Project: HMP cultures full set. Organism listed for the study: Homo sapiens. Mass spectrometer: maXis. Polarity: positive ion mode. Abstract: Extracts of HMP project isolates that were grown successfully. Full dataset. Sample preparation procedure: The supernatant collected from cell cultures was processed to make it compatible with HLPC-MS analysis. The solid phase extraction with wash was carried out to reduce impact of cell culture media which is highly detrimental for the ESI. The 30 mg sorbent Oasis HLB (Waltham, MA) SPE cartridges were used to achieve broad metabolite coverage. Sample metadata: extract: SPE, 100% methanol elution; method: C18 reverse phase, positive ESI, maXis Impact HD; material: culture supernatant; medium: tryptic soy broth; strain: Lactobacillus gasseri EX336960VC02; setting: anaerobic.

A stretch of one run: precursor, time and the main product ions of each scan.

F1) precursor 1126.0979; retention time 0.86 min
{146.0614, 117}
{159.0941, 51}
{188.0717, 999}
{189.0712, 140}
{205.0965, 898}
{206.1006, 145}
{677.9802, 47}
{922.0104, 357}
{923.0195, 91}

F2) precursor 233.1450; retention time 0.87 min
{86.0948, 244}
{93.0471, 95}
{95.0590, 64}
{110.0711, 999}
{116.0701, 176}
{121.0384, 91}
{126.0637, 44}
{136.0752, 85}
{138.0760, 98}
{142.0972, 85}
{151.9720, 68}
{152.0650, 71}
{156.0705, 122}
{160.9086, 68}
{163.0220, 54}
{166.0614, 169}
{175.1113, 85}
{178.1335, 68}
{190.1348, 85}
{193.0812, 58}
{196.9207, 91}
{202.0880, 68}
{206.9496, 78}
{208.9795, 95}
{217.0953, 85}
{223.1526, 139}
{228.9612, 75}

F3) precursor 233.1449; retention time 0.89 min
{83.0528, 215}
{110.0715, 999}
{111.0522, 110}
{111.0743, 92}
{122.0685, 128}
{129.0998, 82}
{130.0887, 124}
{149.0691, 147}
{156.0786, 105}
{166.0559, 550}
{167.9512, 82}
{178.9698, 64}
{186.9250, 137}
{191.0775, 110}
{192.9581, 96}
{193.1039, 137}
{196.0702, 82}
{210.1089, 78}
{213.9162, 64}
{225.1017, 124}

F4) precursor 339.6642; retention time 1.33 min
{86.0948, 157}
{98.0963, 105}
{110.0653, 138}
{118.0445, 115}
{140.0300, 85}
{147.0761, 259}
{161.0682, 180}
{163.0489, 111}
{168.0289, 108}
{171.0191, 92}
{173.0651, 105}
{173.8916, 92}
{190.0583, 422}
{193.0703, 164}
{207.0867, 88}
{211.1398, 115}
{217.0575, 92}
{227.1007, 233}
{235.0822, 999}
{236.0765, 154}
{244.1309, 160}
{290.1811, 92}
{304.1033, 475}
{305.1089, 95}
{305.1209, 105}
{317.0735, 98}
{321.6690, 98}
{322.1082, 350}

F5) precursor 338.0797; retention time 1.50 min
{98.9870, 87}
{126.0533, 109}
{140.0683, 209}
{218.0815, 96}
{221.9351, 96}
{231.1278, 131}
{235.0791, 149}
{239.0467, 152}
{240.1520, 87}
{253.0839, 87}
{255.0113, 103}
{269.0603, 230}
{271.0727, 121}
{276.9086, 93}
{281.0839, 115}
{287.0682, 121}
{295.1172, 106}
{297.0535, 121}
{299.0604, 106}
{299.0914, 143}
{314.1306, 90}
{315.0623, 999}
{316.1608, 96}
{317.0564, 115}
{322.1142, 112}
{328.2017, 93}
{333.0707, 115}
{336.1971, 140}

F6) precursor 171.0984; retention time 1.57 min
{84.9652, 114}
{88.0163, 127}
{120.0206, 111}
{129.9624, 68}
{130.0060, 81}
{130.9638, 98}
{132.0020, 62}
{148.9754, 52}
{149.9371, 65}
{150.0117, 98}
{171.0983, 999}

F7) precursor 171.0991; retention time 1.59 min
{81.0657, 90}
{87.9566, 172}
{88.9534, 104}
{95.0134, 149}
{106.0241, 54}
{111.0792, 104}
{113.9733, 122}
{117.0357, 136}
{126.0948, 86}
{131.9313, 163}
{132.0000, 149}
{132.0753, 104}
{143.9950, 131}
{146.0547, 136}
{148.0130, 285}
{148.0900, 140}
{150.0154, 203}
{153.0524, 127}
{155.9710, 77}
{160.0405, 136}
{171.0983, 999}

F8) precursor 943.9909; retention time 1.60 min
{80.9481, 66}
{125.0704, 66}
{132.9822, 74}
{363.8344, 72}
{365.9376, 80}
{380.3280, 100}
{400.7615, 109}
{432.4945, 77}
{447.9557, 69}
{467.8529, 72}
{567.8671, 69}
{578.5147, 63}
{598.1601, 72}
{617.2569, 57}
{663.5767, 80}
{678.9114, 72}
{695.2476, 72}
{695.7548, 86}
{741.9814, 60}
{752.4154, 92}
{758.2295, 83}
{760.2062, 80}
{804.7401, 69}
{805.5128, 54}
{841.4199, 77}
{856.5573, 77}
{895.0575, 86}
{943.9905, 999}

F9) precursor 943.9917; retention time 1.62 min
{164.0871, 61}
{245.1346, 73}
{283.1198, 61}
{308.1208, 58}
{382.9738, 55}
{387.9130, 61}
{395.7461, 61}
{409.0014, 64}
{421.8188, 76}
{439.7686, 70}
{456.0424, 70}
{531.3346, 113}
{535.2266, 67}
{541.7462, 79}
{628.7532, 58}
{635.4117, 64}
{639.6327, 116}
{649.3721, 61}
{658.1641, 73}
{702.2581, 61}
{708.8635, 58}
{715.7104, 67}
{825.7153, 82}
{830.5511, 79}
{857.6208, 76}
{871.3384, 61}
{940.9620, 97}
{943.9893, 999}

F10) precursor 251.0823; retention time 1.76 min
{102.9481, 60}
{110.0774, 78}
{120.0491, 56}
{130.0623, 100}
{131.9979, 97}
{167.9175, 56}
{175.0735, 53}
{191.0895, 34}
{210.1291, 94}
{217.1351, 72}
{220.9796, 110}
{229.0364, 75}
{229.1005, 50}
{234.1480, 75}
{234.9494, 78}
{235.1226, 72}
{251.0841, 999}

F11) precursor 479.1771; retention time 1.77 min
{86.0950, 97}
{173.1293, 46}
{181.0997, 40}
{251.0829, 999}
{252.0838, 124}
{253.0749, 49}
{254.0837, 40}
{269.0962, 69}
{270.1424, 170}
{285.0702, 50}
{342.8380, 46}

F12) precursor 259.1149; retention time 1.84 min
{84.0811, 78}
{88.0407, 81}
{93.0688, 92}
{120.0809, 70}
{121.0763, 89}
{125.0914, 74}
{128.9682, 100}
{129.1016, 78}
{130.9917, 104}
{136.0745, 63}
{139.1084, 115}
{140.9515, 63}
{156.0815, 104}
{158.0986, 126}
{158.9826, 67}
{160.9255, 78}
{177.1248, 107}
{181.1274, 104}
{182.9997, 70}
{192.8308, 67}
{195.0365, 100}
{195.1434, 89}
{201.0452, 85}
{216.9306, 70}
{219.0125, 89}
{221.1904, 104}
{234.9486, 74}
{259.1146, 999}

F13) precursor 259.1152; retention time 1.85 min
{89.9401, 58}
{110.0709, 79}
{116.0715, 171}
{120.0506, 92}
{128.1058, 82}
{129.1015, 181}
{130.0878, 55}
{131.0021, 58}
{132.0922, 89}
{136.0775, 110}
{148.0881, 75}
{149.0105, 215}
{158.9716, 44}
{198.9330, 75}
{214.0879, 58}
{218.9332, 79}
{218.9942, 79}
{220.1164, 72}
{225.0726, 110}
{234.9554, 75}
{235.9385, 89}
{241.1724, 55}
{259.1134, 999}

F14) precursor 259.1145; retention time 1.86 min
{84.0822, 95}
{100.0411, 62}
{115.9536, 59}
{129.1011, 157}
{134.9737, 70}
{137.0679, 70}
{151.0771, 86}
{155.9992, 59}
{159.0912, 65}
{166.9774, 111}
{167.0576, 86}
{175.1242, 59}
{183.1142, 100}
{186.1233, 73}
{188.1185, 78}
{188.9491, 67}
{195.1490, 67}
{197.0757, 59}
{204.1470, 76}
{205.0397, 86}
{207.1001, 59}
{223.0590, 113}
{226.0530, 78}
{228.0977, 65}
{230.1161, 127}
{242.7582, 70}
{257.1023, 62}
{259.1125, 999}

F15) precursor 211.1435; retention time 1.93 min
{87.0421, 67}
{98.0593, 79}
{99.9851, 40}
{115.9671, 70}
{115.9926, 58}
{119.0438, 86}
{123.0588, 64}
{125.9875, 58}
{135.0773, 61}
{138.9614, 49}
{146.9923, 52}
{155.1461, 70}
{158.9680, 58}
{160.9882, 52}
{168.9736, 104}
{169.0873, 58}
{171.1593, 37}
{186.9632, 46}
{186.9964, 67}
{211.1462, 999}

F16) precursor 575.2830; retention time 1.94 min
{85.0290, 143}
{120.0776, 328}
{124.9199, 143}
{154.0888, 162}
{156.0754, 128}
{180.0850, 124}
{187.1078, 128}
{187.9941, 119}
{196.9045, 143}
{213.1237, 956}
{215.1261, 124}
{216.1223, 400}
{217.1308, 500}
{218.1313, 171}
{239.1187, 133}
{245.1133, 357}
{307.1675, 185}
{331.1783, 190}
{332.1623, 185}
{397.1022, 138}
{417.0643, 128}
{428.2149, 799}
{429.2128, 185}
{485.8479, 152}
{519.2125, 147}
{519.2921, 262}
{526.5070, 209}
{575.2905, 999}

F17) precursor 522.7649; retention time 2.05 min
{86.0947, 999}
{148.0575, 189}
{183.1450, 166}
{185.0928, 171}
{213.1255, 220}
{219.0777, 149}
{235.0920, 364}
{239.0473, 153}
{240.1326, 382}
{242.1456, 315}
{244.1259, 419}
{252.9741, 189}
{286.1505, 149}
{293.1636, 185}
{332.1419, 653}
{333.1539, 382}
{356.6987, 189}
{373.1689, 166}
{391.7285, 342}
{399.7076, 216}
{405.7277, 189}
{435.8107, 175}
{449.2363, 175}
{466.2169, 189}
{472.2357, 194}
{498.9925, 279}
{513.7701, 243}
{522.7676, 162}

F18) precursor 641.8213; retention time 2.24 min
{101.0715, 57}
{110.0718, 137}
{166.0622, 180}
{196.0887, 63}
{207.1244, 71}
{217.1165, 494}
{221.1012, 53}
{235.1191, 149}
{241.1115, 103}
{249.0980, 51}
{252.0803, 53}
{266.1252, 127}
{269.1056, 385}
{270.1085, 81}
{294.1217, 56}
{314.1716, 999}
{315.1733, 181}
{345.1674, 62}
{363.1772, 112}
{380.1701, 87}
{391.1752, 64}
{397.1655, 258}
{485.2365, 193}
{485.7390, 74}
{524.3096, 63}
{533.7609, 120}
{534.2698, 84}
{641.8226, 692}

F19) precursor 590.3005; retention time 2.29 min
{101.0687, 73}
{110.0704, 193}
{136.0881, 76}
{155.0908, 78}
{166.0632, 163}
{181.0979, 54}
{207.1242, 62}
{217.1181, 339}
{235.1180, 189}
{266.1238, 162}
{292.1395, 76}
{294.1205, 181}
{296.1554, 71}
{314.1709, 999}
{315.1747, 155}
{327.6576, 75}
{341.1803, 73}
{363.1787, 93}
{432.7187, 62}
{433.2321, 53}
{433.7171, 272}
{434.2195, 97}
{482.2441, 135}
{528.2411, 55}
{573.3138, 117}
{587.3118, 58}
{587.7850, 62}
{590.3002, 250}

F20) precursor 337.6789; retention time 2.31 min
{84.0438, 47}
{130.0494, 125}
{136.0746, 78}
{143.1174, 693}
{144.1199, 55}
{147.0759, 159}
{171.1122, 162}
{227.1022, 112}
{233.1282, 176}
{244.1285, 999}
{245.1312, 113}
{261.1237, 125}
{268.1648, 42}

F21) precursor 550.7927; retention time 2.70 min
{116.0701, 46}
{136.0753, 217}
{155.0806, 157}
{183.1494, 73}
{213.0876, 82}
{217.1328, 98}
{230.1132, 999}
{231.1158, 111}
{235.1439, 152}
{245.1281, 85}
{263.1391, 84}
{337.2229, 100}
{365.2188, 178}

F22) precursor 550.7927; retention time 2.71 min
{116.0704, 47}
{120.0789, 40}
{127.0868, 45}
{133.0605, 51}
{136.0757, 242}
{155.0812, 180}
{183.1486, 71}
{213.0868, 90}
{217.1330, 114}
{230.1134, 999}
{231.1142, 118}
{235.1435, 142}
{245.1281, 74}
{263.1392, 95}
{337.2243, 136}
{365.2168, 180}

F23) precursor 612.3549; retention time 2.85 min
{86.0964, 52}
{116.0688, 89}
{120.0795, 89}
{171.1508, 149}
{174.0651, 999}
{175.0705, 173}
{183.1497, 47}
{199.1094, 141}
{199.1438, 257}
{211.1459, 51}
{212.1369, 50}
{217.1344, 78}
{227.1000, 96}
{229.1163, 72}
{229.1501, 89}
{230.1129, 162}
{244.1317, 88}
{245.1227, 182}
{259.1548, 367}
{260.1553, 63}
{287.1508, 849}
{288.1524, 197}
{298.2137, 109}
{342.1848, 108}
{344.1796, 402}
{345.1887, 102}
{474.7453, 54}
{583.3257, 140}

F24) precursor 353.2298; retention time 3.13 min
{84.9574, 61}
{131.0005, 56}
{151.0233, 53}
{155.0322, 58}
{159.0935, 58}
{165.0890, 53}
{185.0729, 61}
{195.0031, 61}
{222.0345, 58}
{223.0717, 86}
{223.0922, 58}
{229.0593, 74}
{245.1022, 79}
{247.1142, 71}
{274.8857, 66}
{282.1280, 61}
{284.0137, 99}
{293.1697, 84}
{297.1117, 89}
{305.2022, 61}
{314.6762, 63}
{317.2260, 56}
{319.0726, 63}
{325.0746, 63}
{333.1447, 129}
{334.1384, 84}
{351.2086, 127}
{353.2276, 999}

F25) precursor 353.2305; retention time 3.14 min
{80.0524, 96}
{82.0647, 112}
{85.0626, 96}
{112.9830, 66}
{139.0743, 73}
{146.0596, 76}
{155.1039, 73}
{162.0690, 132}
{178.0970, 79}
{179.0665, 69}
{180.1488, 66}
{190.0386, 66}
{207.0621, 122}
{211.0601, 76}
{222.0875, 66}
{258.7962, 76}
{273.0280, 66}
{273.1288, 66}
{274.9528, 66}
{289.0666, 83}
{304.0666, 63}
{306.9118, 63}
{309.1129, 79}
{331.9152, 76}
{347.1036, 139}
{348.1089, 73}
{351.2145, 202}
{353.2252, 999}

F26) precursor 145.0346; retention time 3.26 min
{84.9559, 197}
{97.9900, 95}
{98.0608, 69}
{104.0088, 283}
{108.9559, 99}
{119.0528, 95}
{122.0199, 999}
{130.9965, 49}
{137.0107, 128}
{137.0488, 82}

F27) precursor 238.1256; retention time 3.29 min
{106.0772, 44}
{111.0441, 49}
{118.0597, 44}
{125.0314, 70}
{129.0572, 81}
{150.0238, 60}
{160.1160, 37}
{162.0432, 56}
{166.0639, 51}
{169.0916, 102}
{172.1033, 33}
{173.0999, 49}
{176.0474, 67}
{176.1056, 81}
{177.0143, 79}
{178.0673, 44}
{178.0991, 42}
{187.0058, 84}
{196.9296, 72}
{197.1286, 56}
{204.0804, 74}
{208.0804, 49}
{209.0314, 46}
{219.1350, 33}
{221.2593, 79}
{224.1006, 42}
{236.0464, 39}
{238.1264, 999}

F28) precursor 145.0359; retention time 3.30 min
{75.0232, 40}
{80.9892, 43}
{84.9578, 60}
{85.0385, 69}
{99.0054, 69}
{104.0142, 195}
{105.0023, 66}
{122.0191, 999}
{124.0158, 60}
{128.0505, 55}
{131.9598, 57}
{142.9989, 92}

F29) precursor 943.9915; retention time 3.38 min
{155.0647, 109}
{169.1246, 97}
{207.1127, 118}
{227.1031, 105}
{245.0620, 109}
{278.1109, 97}
{293.1974, 101}
{341.0899, 126}
{412.6806, 134}
{415.0292, 101}
{416.9225, 105}
{500.8841, 139}
{509.1935, 101}
{522.1647, 97}
{552.4757, 130}
{618.2927, 97}
{627.1986, 134}
{633.2950, 118}
{721.2338, 118}
{745.9906, 109}
{777.3878, 122}
{788.7570, 97}
{790.6575, 109}
{809.6517, 185}
{896.4888, 126}
{921.6838, 101}
{936.5668, 101}
{943.9775, 999}

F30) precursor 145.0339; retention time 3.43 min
{80.9687, 72}
{84.9472, 110}
{84.9595, 110}
{85.0405, 373}
{96.0535, 105}
{98.0023, 120}
{99.0023, 57}
{102.9686, 139}
{104.0098, 435}
{104.0379, 129}
{107.0227, 96}
{118.0345, 120}
{118.0616, 105}
{121.0213, 110}
{122.0196, 999}
{126.0326, 153}
{130.0751, 76}
{140.0298, 57}
{145.0365, 229}

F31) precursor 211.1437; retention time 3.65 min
{86.1012, 166}
{89.0150, 46}
{114.0885, 70}
{123.0362, 105}
{123.1171, 74}
{134.9892, 101}
{138.1272, 70}
{139.0773, 77}
{141.0219, 108}
{145.9419, 81}
{151.1490, 139}
{155.1531, 70}
{167.0811, 81}
{167.9564, 124}
{168.9496, 66}
{186.9533, 143}
{194.9041, 124}
{202.0673, 105}
{205.0024, 54}
{211.1465, 999}

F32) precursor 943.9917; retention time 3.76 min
{115.0350, 73}
{131.1140, 92}
{234.0687, 76}
{287.0338, 63}
{320.8103, 136}
{327.0055, 63}
{352.3428, 63}
{353.0562, 101}
{396.3843, 82}
{446.9042, 67}
{524.9872, 73}
{525.7938, 140}
{530.8513, 89}
{588.8564, 70}
{598.8131, 67}
{606.5101, 70}
{630.8931, 89}
{671.5477, 76}
{699.2787, 67}
{724.3168, 67}
{727.2193, 82}
{819.9604, 82}
{822.4365, 89}
{830.2917, 105}
{838.8578, 70}
{840.9565, 67}
{904.9628, 76}
{943.9883, 999}

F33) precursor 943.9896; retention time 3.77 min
{128.0837, 132}
{178.0409, 171}
{210.0893, 157}
{276.1706, 137}
{379.0328, 191}
{396.9292, 122}
{464.9833, 127}
{503.0714, 152}
{505.2850, 127}
{540.6791, 127}
{574.8385, 166}
{589.0126, 147}
{597.4080, 157}
{621.2745, 137}
{682.8173, 225}
{696.8248, 152}
{742.9612, 142}
{759.9491, 157}
{780.9844, 186}
{782.8189, 137}
{823.1169, 122}
{824.9256, 142}
{858.4319, 127}
{865.9689, 147}
{876.9748, 137}
{888.9728, 132}
{941.6943, 122}
{943.9882, 999}

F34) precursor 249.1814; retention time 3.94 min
{98.9764, 86}
{107.0834, 86}
{108.0902, 104}
{128.9854, 71}
{135.0772, 220}
{136.9935, 78}
{159.0416, 119}
{163.1137, 71}
{169.0483, 320}
{174.9755, 56}
{176.9908, 52}
{177.0077, 93}
{178.0588, 201}
{178.2159, 56}
{185.0157, 78}
{186.0027, 104}
{190.0599, 75}
{201.0736, 86}
{203.0241, 67}
{203.9819, 104}
{207.0585, 93}
{226.9212, 52}
{227.0508, 190}
{228.9939, 78}
{249.1838, 999}

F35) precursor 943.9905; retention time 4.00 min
{85.0450, 78}
{132.9833, 85}
{166.9181, 68}
{178.9774, 119}
{181.9904, 102}
{193.9589, 85}
{215.1346, 146}
{240.0448, 81}
{250.0178, 68}
{253.0697, 64}
{314.1696, 64}
{340.9073, 85}
{346.8550, 71}
{393.8106, 71}
{449.8449, 68}
{450.5437, 95}
{487.1071, 125}
{593.0670, 85}
{698.3875, 78}
{701.3444, 71}
{708.6564, 78}
{784.8615, 105}
{840.6829, 75}
{846.0942, 132}
{861.5463, 95}
{884.3236, 78}
{887.0562, 78}
{943.9891, 999}

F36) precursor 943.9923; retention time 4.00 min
{115.0325, 88}
{129.0993, 81}
{156.0807, 81}
{254.1611, 88}
{279.9307, 77}
{297.9608, 105}
{377.1894, 70}
{424.0257, 77}
{445.8701, 74}
{452.9087, 95}
{465.6946, 74}
{469.2105, 77}
{490.7980, 81}
{505.7857, 70}
{600.9484, 95}
{649.9188, 81}
{660.9669, 98}
{684.4903, 109}
{708.7055, 70}
{715.7839, 70}
{779.8565, 84}
{808.9108, 70}
{817.8972, 70}
{823.4290, 84}
{835.9623, 81}
{844.7627, 77}
{863.0687, 84}
{943.9901, 999}

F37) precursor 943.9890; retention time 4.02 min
{173.0913, 68}
{181.0822, 65}
{186.9182, 82}
{207.1368, 65}
{213.1206, 88}
{233.9653, 79}
{281.1153, 85}
{340.4056, 91}
{345.3888, 88}
{346.1749, 68}
{364.0290, 62}
{368.0954, 91}
{386.7841, 102}
{462.9325, 68}
{475.0060, 79}
{514.4407, 68}
{550.8513, 65}
{575.7953, 65}
{631.0931, 62}
{696.4566, 82}
{704.9017, 65}
{765.9934, 71}
{828.0723, 76}
{853.8854, 65}
{879.4836, 71}
{891.3064, 76}
{896.7528, 91}
{943.9935, 999}

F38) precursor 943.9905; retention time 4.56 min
{233.0123, 63}
{234.0750, 77}
{235.1259, 111}
{237.9473, 181}
{295.0152, 74}
{299.0313, 74}
{316.8274, 63}
{317.9097, 92}
{319.0461, 88}
{331.1655, 70}
{337.8625, 85}
{346.2626, 74}
{412.7319, 66}
{446.8188, 100}
{457.9372, 77}
{503.8396, 63}
{515.3781, 125}
{523.7527, 63}
{534.7911, 63}
{590.7020, 70}
{624.9041, 63}
{694.3283, 103}
{713.0439, 111}
{859.4292, 107}
{874.9095, 81}
{902.9050, 77}
{939.9734, 70}
{943.9814, 999}

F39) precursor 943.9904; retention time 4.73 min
{185.0433, 161}
{267.2211, 114}
{296.8744, 90}
{310.9514, 95}
{327.0168, 99}
{367.2712, 151}
{377.8556, 104}
{378.7857, 170}
{419.9464, 133}
{432.9681, 170}
{451.9586, 99}
{460.0535, 104}
{478.8353, 90}
{499.2465, 151}
{538.9904, 114}
{545.9261, 114}
{546.4613, 90}
{596.4287, 85}
{606.7999, 85}
{620.9210, 109}
{651.0473, 85}
{725.8826, 85}
{739.1010, 95}
{766.2449, 147}
{848.5242, 95}
{856.6932, 104}
{895.8359, 99}
{943.9938, 999}

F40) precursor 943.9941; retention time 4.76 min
{197.0791, 180}
{215.9907, 77}
{218.8652, 85}
{279.9189, 99}
{290.8607, 122}
{309.8139, 81}
{361.0176, 99}
{395.9428, 77}
{462.4125, 112}
{500.7729, 81}
{508.8150, 85}
{578.0241, 99}
{596.8253, 81}
{628.7095, 72}
{640.7823, 81}
{667.0085, 81}
{694.7750, 81}
{707.1036, 77}
{707.1505, 112}
{750.8471, 90}
{799.9171, 90}
{812.9449, 130}
{838.4542, 85}
{856.9462, 77}
{863.0095, 99}
{879.9094, 95}
{901.3932, 81}
{943.9993, 999}

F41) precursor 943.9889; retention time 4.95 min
{184.9248, 83}
{201.0112, 51}
{213.0040, 62}
{253.0430, 109}
{332.0694, 51}
{338.8841, 105}
{401.9845, 181}
{411.9128, 69}
{420.9850, 51}
{439.2025, 80}
{440.8757, 65}
{448.7464, 58}
{482.8388, 69}
{488.8095, 62}
{524.8042, 62}
{543.3431, 58}
{699.8438, 62}
{720.6404, 69}
{724.5705, 54}
{724.8582, 58}
{770.9864, 72}
{771.2836, 54}
{810.1096, 54}
{811.2517, 62}
{856.9685, 54}
{907.0294, 69}
{942.0471, 65}
{943.9918, 999}

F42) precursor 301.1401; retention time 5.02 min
{80.9516, 58}
{84.9558, 87}
{98.9627, 75}
{99.0820, 121}
{107.0843, 87}
{109.0995, 133}
{110.9740, 112}
{111.0426, 46}
{111.1165, 104}
{114.0536, 117}
{147.0799, 129}
{150.9503, 62}
{184.9887, 83}
{189.1248, 87}
{199.0255, 104}
{220.9577, 75}
{245.0675, 75}
{255.2124, 75}
{259.0867, 129}
{261.0756, 92}
{261.1068, 71}
{265.2121, 79}
{281.1264, 62}
{281.1701, 92}
{289.1247, 87}
{301.1430, 999}

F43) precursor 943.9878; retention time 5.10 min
{120.9851, 110}
{190.9944, 85}
{234.1161, 95}
{295.8638, 125}
{330.7764, 105}
{333.8798, 135}
{359.0307, 110}
{373.1607, 110}
{415.0284, 115}
{425.0728, 85}
{434.2411, 90}
{482.7688, 115}
{497.0930, 161}
{553.8683, 85}
{629.4000, 95}
{649.1744, 90}
{672.8301, 100}
{748.8757, 130}
{754.9991, 105}
{765.7161, 115}
{768.6283, 176}
{812.9187, 100}
{817.9194, 110}
{840.8847, 130}
{868.6351, 141}
{870.6912, 105}
{884.0146, 85}
{943.9906, 999}

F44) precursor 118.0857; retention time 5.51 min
{76.9302, 146}
{94.9437, 311}
{100.0401, 131}
{118.0840, 999}

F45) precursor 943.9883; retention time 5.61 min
{132.9888, 73}
{188.9138, 100}
{206.9964, 87}
{241.1124, 82}
{251.0560, 82}
{338.9773, 123}
{371.8951, 96}
{416.9325, 96}
{429.7799, 105}
{435.7096, 91}
{438.8583, 96}
{465.7928, 150}
{510.6742, 82}
{515.8768, 110}
{529.8821, 123}
{540.8220, 78}
{541.7112, 82}
{582.0030, 78}
{588.7394, 146}
{696.7834, 123}
{700.9637, 100}
{722.9340, 100}
{728.3655, 100}
{812.3961, 87}
{825.0428, 91}
{896.0312, 78}
{906.4135, 123}
{943.9884, 999}

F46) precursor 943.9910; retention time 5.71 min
{82.9447, 81}
{261.1199, 95}
{316.9016, 84}
{336.7968, 77}
{342.7714, 63}
{345.8464, 67}
{368.8346, 102}
{374.3361, 67}
{393.8768, 77}
{453.2159, 106}
{472.2639, 77}
{514.7493, 81}
{529.7077, 77}
{610.7636, 74}
{612.7133, 74}
{619.9093, 81}
{638.3144, 74}
{661.5692, 67}
{674.7736, 63}
{683.0631, 63}
{700.0261, 84}
{709.5818, 81}
{737.8073, 67}
{780.7013, 70}
{817.3218, 74}
{874.0932, 70}
{917.2590, 102}
{943.9914, 999}

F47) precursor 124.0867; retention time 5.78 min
{83.0564, 74}
{84.9553, 124}
{95.0846, 128}
{96.0449, 85}
{115.9587, 112}
{124.0888, 999}

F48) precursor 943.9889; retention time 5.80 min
{125.0319, 62}
{129.1031, 56}
{162.0183, 69}
{193.9629, 76}
{234.1278, 62}
{265.8842, 76}
{300.9113, 69}
{311.7922, 76}
{416.0246, 112}
{420.8358, 62}
{427.8579, 56}
{449.7112, 56}
{458.6974, 66}
{498.7690, 59}
{502.8398, 72}
{552.4873, 92}
{568.7142, 59}
{633.0027, 59}
{645.9961, 59}
{663.6335, 59}
{718.8286, 66}
{725.0295, 59}
{733.5843, 56}
{791.5453, 62}
{792.0337, 66}
{846.8284, 69}
{896.5892, 89}
{943.9865, 999}

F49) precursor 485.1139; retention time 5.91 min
{116.0014, 26}
{118.9132, 26}
{140.0686, 56}
{190.8536, 29}
{225.0397, 32}
{225.0585, 42}
{225.0846, 33}
{274.8361, 27}
{287.0067, 32}
{288.9231, 30}
{306.7342, 30}
{314.1062, 38}
{315.0982, 38}
{315.9042, 32}
{316.1138, 23}
{321.2364, 30}
{359.8712, 26}
{367.1731, 33}
{395.7803, 24}
{396.8892, 23}
{411.9357, 29}
{418.7631, 44}
{419.9264, 26}
{426.7371, 41}
{427.3353, 49}
{459.7810, 29}
{461.9261, 26}
{485.1151, 999}

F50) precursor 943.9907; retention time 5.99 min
{115.0335, 72}
{127.0841, 66}
{217.1033, 81}
{239.1016, 57}
{246.9898, 66}
{281.9542, 57}
{292.2222, 109}
{311.8438, 72}
{334.9150, 85}
{395.7780, 60}
{428.9590, 75}
{440.9244, 75}
{458.2076, 139}
{559.7180, 63}
{561.9094, 63}
{631.6194, 57}
{676.9936, 66}
{721.4280, 78}
{727.2302, 81}
{739.2603, 57}
{776.2084, 72}
{826.5747, 87}
{838.7655, 72}
{914.6964, 63}
{922.8112, 63}
{928.1956, 60}
{942.0601, 60}
{943.9875, 999}

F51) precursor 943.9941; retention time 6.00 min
{238.0830, 112}
{320.9188, 157}
{334.1342, 103}
{339.7525, 99}
{352.8559, 121}
{389.9701, 112}
{395.7867, 170}
{412.8736, 81}
{441.8741, 99}
{448.1484, 130}
{481.1182, 81}
{488.9487, 90}
{515.6907, 112}
{548.1702, 85}
{554.1495, 112}
{604.8839, 94}
{656.6685, 85}
{659.9485, 130}
{675.9374, 81}
{693.6286, 103}
{704.0908, 94}
{762.8557, 81}
{789.9922, 139}
{806.7525, 99}
{812.5175, 103}
{826.9688, 85}
{853.9916, 85}
{943.9872, 999}
